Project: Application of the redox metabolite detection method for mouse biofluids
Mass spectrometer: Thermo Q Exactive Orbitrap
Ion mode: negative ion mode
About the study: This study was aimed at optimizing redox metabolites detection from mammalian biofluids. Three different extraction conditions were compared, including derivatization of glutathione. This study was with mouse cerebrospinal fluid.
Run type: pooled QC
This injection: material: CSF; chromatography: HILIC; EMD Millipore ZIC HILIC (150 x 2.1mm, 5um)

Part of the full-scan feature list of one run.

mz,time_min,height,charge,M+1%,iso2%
130.051,5.29,3.4e4,-,-,-
89.015,5.29,3.4e4,-,-,-
189.004,5.29,2.9e4,-,-,-
268.236,5.29,2.8e4,-,-,-
352.991,5.29,2.8e4,-,-,-
395.047,5.29,2.5e4,-,-,-
394.877,5.29,2.5e4,-,-,-
307.003,5.32,3.6e4,-,-,-
89.047,5.32,3.4e4,-,-,-
298.047,5.32,3.0e4,-,-,-
155.071,5.32,2.8e4,-,-,-
227.129,5.32,2.8e4,-,-,-
297.883,5.32,2.6e4,-,-,-
196.984,5.34,1.3e5,-,-,-
133.087,5.34,7.5e4,-,-,-
350.110,5.34,3.7e4,-,-,-
140.978,5.34,3.3e4,-,-,-
179.989,5.37,8.8e4,-,-,-
217.035,5.37,6.0e4,-,-,-
148.033,5.37,4.6e4,-,-,-
137.025,5.37,4.0e4,-,-,-
220.147,5.37,4.0e4,-,-,-
169.123,5.37,3.5e4,-,-,-
576.917,5.37,2.9e4,-,-,-
244.986,5.37,2.7e4,-,-,-
249.171,5.37,2.4e4,-,-,-
167.994,5.37,2.3e4,-,-,-
337.205,5.37,2.3e4,-,-,-
89.022,5.39,1.7e5,-,-,-
595.992,5.39,2.7e4,-,-,-
129.092,5.42,2.2e5,-,-,-
161.009,5.42,9.7e4,-,-,-
856.889,5.42,7.0e4,-,-,-
163.062,5.42,6.8e4,-,-,-
122.968,5.42,4.6e4,-,-,-
201.113,5.42,2.5e4,-,-,-
163.113,5.42,2.4e4,-,-,-
266.151,5.44,3.7e4,-,-,-
91.029,5.44,1.8e5,-,-,-
201.024,5.44,4.8e4,-,-,-
116.960,5.44,4.7e4,-,-,-
72.993,5.44,4.7e4,-,-,-
258.921,5.44,3.9e4,-,-,-
353.201,5.44,3.0e4,-,-,-
173.082,5.44,2.9e4,-,-,-
457.943,5.44,2.4e4,-,-,-
394.923,5.46,6.1e4,-,-,-
261.996,5.46,4.9e4,-,-,-
365.975,5.46,4.0e4,-,-,-
394.992,5.47,4.1e5,-,-,-
394.944,5.47,2.7e5,-,-,-
394.987,5.47,2.7e5,-,-,-
139.989,5.47,2.3e5,-,-,-
156.030,5.47,2.2e5,-,-,-
130.087,5.47,1.9e5,-,-,-
394.931,5.47,1.4e5,-,-,-
257.970,5.47,1.3e5,-,-,-
321.985,5.47,1.1e5,-,-,-
154.963,5.47,1.1e5,-,-,-
398.956,5.47,1.0e5,-,-,-
661.122,5.47,9.7e4,-,-,-
200.174,5.47,8.6e4,-,-,-
274.980,5.47,8.6e4,-,-,-
245.030,5.47,6.0e4,-,-,-
277.995,5.47,5.8e4,-,-,-
257.963,5.47,5.7e4,-,-,-
432.921,5.47,5.3e4,-,-,-
117.056,5.47,4.6e4,-,-,-
228.979,5.47,4.4e4,-,-,-
171.015,5.47,4.4e4,-,-,-
116.080,5.47,4.4e4,-,-,-
588.990,5.47,4.1e4,-,-,-
123.994,5.47,4.0e4,-,-,-
146.046,5.47,4.0e4,-,-,-
288.041,5.47,3.8e4,-,-,-
171.078,5.47,3.7e4,-,-,-
396.997,5.47,3.7e4,-,-,-
127.051,5.47,3.5e4,-,-,-
201.002,5.47,3.5e4,-,-,-
169.098,5.47,3.5e4,-,-,-
175.010,5.47,3.3e4,-,-,-
164.989,5.47,3.1e4,-,-,-
94.993,5.47,3.0e4,-,-,-
96.009,5.47,2.9e4,-,-,-
232.986,5.47,2.6e4,-,-,-
456.940,5.49,1.2e5,-,-,-
522.911,5.49,4.8e4,-,-,-
103.015,5.49,4.7e4,-,-,-
213.982,5.52,4.2e4,-,-,-
127.040,5.52,3.0e4,-,-,-
157.014,5.52,3.0e4,-,-,-
244.986,5.52,2.7e4,-,-,-
212.002,5.52,2.4e4,-,-,-
221.182,5.54,2.7e4,-,-,-
450.923,5.54,2.3e4,-,-,-
293.997,5.57,4.4e4,-,-,-
213.002,5.57,3.0e4,-,-,-
307.003,5.57,2.8e4,-,-,-
458.902,5.59,4.1e4,-,-,-
186.046,5.59,3.8e5,-,-,-
130.087,5.59,2.7e5,-,-,-
193.072,5.59,1.4e5,-,-,-
583.015,5.59,6.5e4,-,-,-
134.047,5.59,3.5e4,-,-,-
835.907,5.59,3.3e4,-,-,-
131.035,5.59,3.1e4,-,-,-
136.101,5.59,2.9e4,-,-,-
306.967,5.59,2.7e4,-,-,-
114.936,5.59,2.6e4,-,-,-
199.098,5.59,2.5e4,-,-,-
167.994,5.59,2.4e4,-,-,-
115.076,5.62,4.2e5,-,-,-
188.939,5.62,3.7e4,-,-,-
111.020,5.62,3.1e4,-,-,-
223.076,5.62,2.6e4,-,-,-
374.037,5.62,2.4e4,-,-,-
337.206,5.62,2.4e4,-,-,-
135.045,5.64,5.1e4,-,-,-
198.954,5.64,4.4e4,-,-,-
145.123,5.64,2.9e4,-,-,-
187.061,5.64,2.4e4,-,-,-
143.035,5.64,2.3e4,-,-,-
146.025,5.67,6.3e4,-,-,-
171.066,5.67,4.4e4,-,-,-
594.979,5.69,6.5e4,-,-,-
303.975,5.69,4.1e5,1,12,-
289.037,5.69,4.1e5,-,-,-
148.994,5.69,3.4e5,-,-,-
531.943,5.69,2.9e5,-,-,-
276.988,5.69,2.7e5,-,-,-
155.000,5.69,2.7e5,-,-,-
154.963,5.69,1.8e5,-,-,-
227.005,5.69,1.6e5,-,-,-
98.743,5.69,1.5e5,-,-,-
813.927,5.69,1.5e5,-,-,-
398.957,5.69,1.3e5,-,-,-
199.010,5.69,1.3e5,-,-,-
321.986,5.69,1.3e5,-,-,-
242.982,5.69,1.1e5,-,-,-
288.041,5.69,9.9e4,-,-,-
365.976,5.69,9.5e4,-,-,-
292.964,5.69,8.6e4,-,-,-
233.982,5.69,7.8e4,-,-,-
244.973,5.69,7.4e4,-,-,-
661.122,5.69,7.2e4,-,-,-
230.981,5.69,7.2e4,-,-,-
116.035,5.69,6.3e4,-,-,-
172.025,5.69,6.0e4,-,-,-
363.996,5.69,5.9e4,-,-,-
277.995,5.69,5.5e4,-,-,-
583.015,5.69,5.4e4,-,-,-
222.982,5.69,5.2e4,-,-,-
154.087,5.69,5.1e4,-,-,-
122.025,5.69,4.9e4,-,-,-
381.982,5.69,4.9e4,-,-,-
277.975,5.69,4.8e4,-,-,-
115.021,5.69,4.5e4,-,-,-
228.951,5.69,4.3e4,-,-,-
123.994,5.69,4.0e4,-,-,-
127.076,5.69,3.4e4,-,-,-
253.093,5.69,3.3e4,-,-,-
220.147,5.69,3.2e4,-,-,-
288.053,5.69,3.0e4,-,-,-
367.991,5.69,3.0e4,-,-,-
689.156,5.69,2.9e4,-,-,-
226.018,5.69,2.8e4,-,-,-
836.906,5.69,2.7e4,-,-,-
295.885,5.69,2.7e4,-,-,-
297.244,5.69,2.6e4,-,-,-
199.991,5.69,2.6e4,-,-,-
460.902,5.69,2.5e4,-,-,-
396.997,5.69,2.5e4,-,-,-
257.240,5.69,2.4e4,-,-,-
277.943,5.69,2.4e4,-,-,-
89.022,5.72,9.1e4,-,-,-
134.047,5.72,2.9e4,-,-,-
89.027,5.74,1.2e5,-,-,-
392.048,5.74,6.4e4,-,-,-
99.045,5.74,3.0e4,-,-,-
124.040,5.77,3.3e4,-,-,-
140.035,5.77,2.3e4,-,-,-
583.015,5.79,5.1e4,-,-,-
178.992,5.79,3.6e5,-,-,-
289.037,5.79,2.6e5,-,-,-
155.001,5.79,2.6e5,-,-,-
276.988,5.79,2.3e5,-,-,-
148.994,5.79,2.3e5,-,-,-
155.993,5.79,1.8e5,-,-,-
531.943,5.79,1.5e5,-,-,-
661.122,5.79,1.4e5,1,19,-
261.980,5.79,1.3e5,-,-,-
231.982,5.79,1.3e5,-,-,-
98.743,5.79,1.3e5,-,-,-
398.956,5.79,1.1e5,-,-,-
154.963,5.79,1.0e5,-,-,-
242.982,5.79,8.5e4,-,-,-
321.985,5.79,8.4e4,-,-,-
151.981,5.79,7.7e4,-,-,-
233.982,5.79,7.0e4,-,-,-
292.964,5.79,5.9e4,-,-,-
